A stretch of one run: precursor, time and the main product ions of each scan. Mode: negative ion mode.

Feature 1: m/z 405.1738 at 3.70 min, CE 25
99.925=337, 100.932=21, 115.920=188, 116.927=295, 227.284=14, 276.047=14, 285.044=18, 294.056=29, 361.182=23, 387.165=40, 401.143=80, 405.174=999

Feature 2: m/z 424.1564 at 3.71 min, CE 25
99.925=946, 100.933=93, 115.920=993, 116.927=177, 118.899=335, 144.923=344, 379.159=999

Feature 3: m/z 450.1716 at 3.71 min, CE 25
99.925=995, 100.932=85, 115.920=999, 116.927=185, 144.922=417, 196.816=68, 253.218=105, 294.998=65, 301.216=184, 405.174=917, 419.157=93

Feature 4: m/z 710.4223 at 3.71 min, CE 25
99.925=133, 115.919=108, 116.928=140, 226.906=52, 226.930=133, 285.273=47, 301.202=63, 301.237=96, 388.058=49, 405.174=999, 486.810=62

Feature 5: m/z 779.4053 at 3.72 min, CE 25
115.920=999, 128.868=99, 158.974=737, 294.138=118, 349.339=115, 370.672=108, 403.409=98

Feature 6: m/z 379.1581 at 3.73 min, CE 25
99.925=195, 100.932=17, 115.920=105, 116.927=268, 174.955=135, 242.942=16, 317.157=19, 335.171=24, 361.148=20, 367.157=18, 375.127=46, 379.158=999

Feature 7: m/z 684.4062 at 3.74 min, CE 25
99.925=122, 110.937=46, 115.920=94, 116.928=213, 165.020=54, 196.035=48, 226.981=130, 246.974=44, 274.237=44, 301.205=69, 301.239=72, 379.158=999, 405.174=836, 480.309=165

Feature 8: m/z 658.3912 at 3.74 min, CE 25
99.925=97, 115.920=77, 116.927=70, 289.228=50, 301.220=98, 379.158=999, 499.167=49, 578.033=61

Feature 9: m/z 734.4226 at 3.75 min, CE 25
99.924=589, 101.070=317, 112.984=366, 115.919=564, 135.840=267, 168.060=386, 405.173=999, 421.827=328, 429.174=926, 451.143=304

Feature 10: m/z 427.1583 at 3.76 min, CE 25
99.925=981, 100.932=129, 113.926=126, 115.920=999, 116.928=347, 174.882=127, 226.822=247, 255.232=289, 377.806=138, 423.128=183, 427.157=639

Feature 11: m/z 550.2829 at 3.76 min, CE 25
96.959=54, 301.215=61, 465.304=999, 466.305=67, 550.282=779

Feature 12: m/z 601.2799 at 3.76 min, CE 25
205.891=41, 465.305=999, 507.291=120, 533.294=231

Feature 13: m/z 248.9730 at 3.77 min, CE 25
112.985=40, 154.973=6, 227.901=6, 248.973=999

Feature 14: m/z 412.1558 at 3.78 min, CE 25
99.925=829, 110.932=350, 115.919=903, 144.924=348, 367.156=999

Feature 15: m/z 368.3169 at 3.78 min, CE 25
99.925=213, 116.927=39, 130.086=438, 187.942=38, 231.930=32, 232.916=19, 324.326=46, 349.957=20, 368.317=999

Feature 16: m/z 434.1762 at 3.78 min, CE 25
99.925=793, 116.928=984, 162.944=624, 172.873=935, 203.829=590, 235.070=591, 239.099=566, 246.213=608, 301.193=676, 301.228=999, 372.180=621, 402.933=641

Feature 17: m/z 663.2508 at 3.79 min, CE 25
174.956=162, 210.945=47, 255.231=43, 301.209=100, 301.244=48, 465.304=189, 595.262=999

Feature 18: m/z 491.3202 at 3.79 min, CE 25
96.959=45, 301.219=91, 352.170=43, 491.319=999

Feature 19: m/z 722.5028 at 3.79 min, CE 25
110.941=45, 127.839=36, 168.053=39, 191.868=41, 220.920=39, 360.301=43, 467.307=47, 722.503=999

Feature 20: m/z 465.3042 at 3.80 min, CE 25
96.959=54, 465.304=999

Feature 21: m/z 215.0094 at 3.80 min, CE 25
214.960=7, 215.009=999, 215.048=6, 215.057=6, 215.127=10

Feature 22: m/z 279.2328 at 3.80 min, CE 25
243.059=6, 279.233=999

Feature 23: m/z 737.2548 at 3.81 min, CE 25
78.912=59, 144.890=77, 165.040=63, 233.181=65, 301.224=208, 371.811=67, 388.807=74, 465.304=999, 533.293=666

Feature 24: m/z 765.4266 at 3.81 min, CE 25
115.919=999, 158.975=939, 221.779=205, 301.226=624, 414.388=236, 458.766=262

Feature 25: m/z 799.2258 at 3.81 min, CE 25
87.966=85, 115.920=110, 158.975=105, 165.109=81, 174.956=318, 242.945=114, 270.084=96, 301.210=235, 301.245=106, 465.304=158, 468.881=116, 595.260=999, 663.249=228

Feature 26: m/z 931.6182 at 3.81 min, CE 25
110.939=46, 168.049=57, 301.230=111, 465.304=999, 533.534=52, 552.870=68

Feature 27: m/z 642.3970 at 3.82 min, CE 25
110.931=209, 327.846=177, 362.155=756, 395.154=188, 642.399=999

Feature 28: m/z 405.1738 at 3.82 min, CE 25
99.925=363, 100.925=28, 115.920=165, 116.928=326, 133.985=18, 222.915=19, 227.777=34, 294.054=23, 301.217=27, 348.103=17, 369.154=16, 385.245=17, 387.163=49, 401.142=71, 405.174=999

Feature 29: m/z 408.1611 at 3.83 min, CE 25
83.902=205, 99.925=915, 110.941=199, 115.920=426, 116.928=999, 139.006=195, 279.233=292, 301.226=294, 364.172=762, 378.146=228, 382.181=839

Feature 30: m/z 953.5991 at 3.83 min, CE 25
301.230=65, 445.477=51, 465.304=730, 596.867=58, 653.272=58, 953.598=999

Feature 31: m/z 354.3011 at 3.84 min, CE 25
88.039=355, 99.925=126, 227.240=57, 301.212=124, 306.198=56, 354.302=999

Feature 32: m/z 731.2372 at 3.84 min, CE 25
174.956=225, 241.006=64, 301.220=61, 385.745=57, 418.439=60, 465.306=186, 595.263=999, 663.253=89, 700.717=59

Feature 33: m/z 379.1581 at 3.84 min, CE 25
99.925=199, 100.932=14, 115.920=101, 116.927=275, 174.955=108, 226.737=16, 242.943=16, 317.158=16, 335.167=26, 361.145=17, 367.158=20, 375.125=36, 379.158=999

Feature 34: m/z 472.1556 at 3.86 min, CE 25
99.924=748, 115.920=999, 124.101=334, 163.077=355, 168.067=327, 193.974=328, 211.066=320, 301.224=965, 307.711=383, 311.711=382

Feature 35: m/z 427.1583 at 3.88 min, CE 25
99.925=781, 115.920=999, 116.927=289, 301.196=132, 301.230=325, 427.160=625

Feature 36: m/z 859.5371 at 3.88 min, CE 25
168.059=80, 197.959=65, 221.118=164, 259.170=72, 275.078=67, 277.181=250, 301.207=120, 303.845=69, 333.172=109, 389.231=96, 551.339=267, 607.399=134, 613.343=74, 641.369=185, 822.058=75, 859.537=999

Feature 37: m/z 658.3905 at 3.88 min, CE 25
77.097=63, 99.925=86, 115.920=142, 116.928=141, 199.065=71, 247.292=65, 301.206=151, 301.241=130, 368.151=71, 379.158=999

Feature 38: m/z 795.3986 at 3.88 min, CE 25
115.919=999, 140.035=179, 158.975=884, 183.204=167, 301.206=377, 301.239=277, 308.956=182, 325.288=174, 358.147=173

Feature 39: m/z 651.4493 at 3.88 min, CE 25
195.822=455, 228.802=954, 238.932=507, 255.233=741, 301.223=795, 465.304=999

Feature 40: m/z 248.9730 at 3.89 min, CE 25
112.984=36, 154.973=6, 180.911=5, 248.973=999

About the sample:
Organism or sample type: Mus musculus
Instrument: Thermo Q Exactive Plus Orbitrap
Sample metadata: material: liver; genotype: wild type; time: 3 h NAC; method: negative mode, reversed phase C18; treatment: 24 h fasting then N-acetylcysteine
Project: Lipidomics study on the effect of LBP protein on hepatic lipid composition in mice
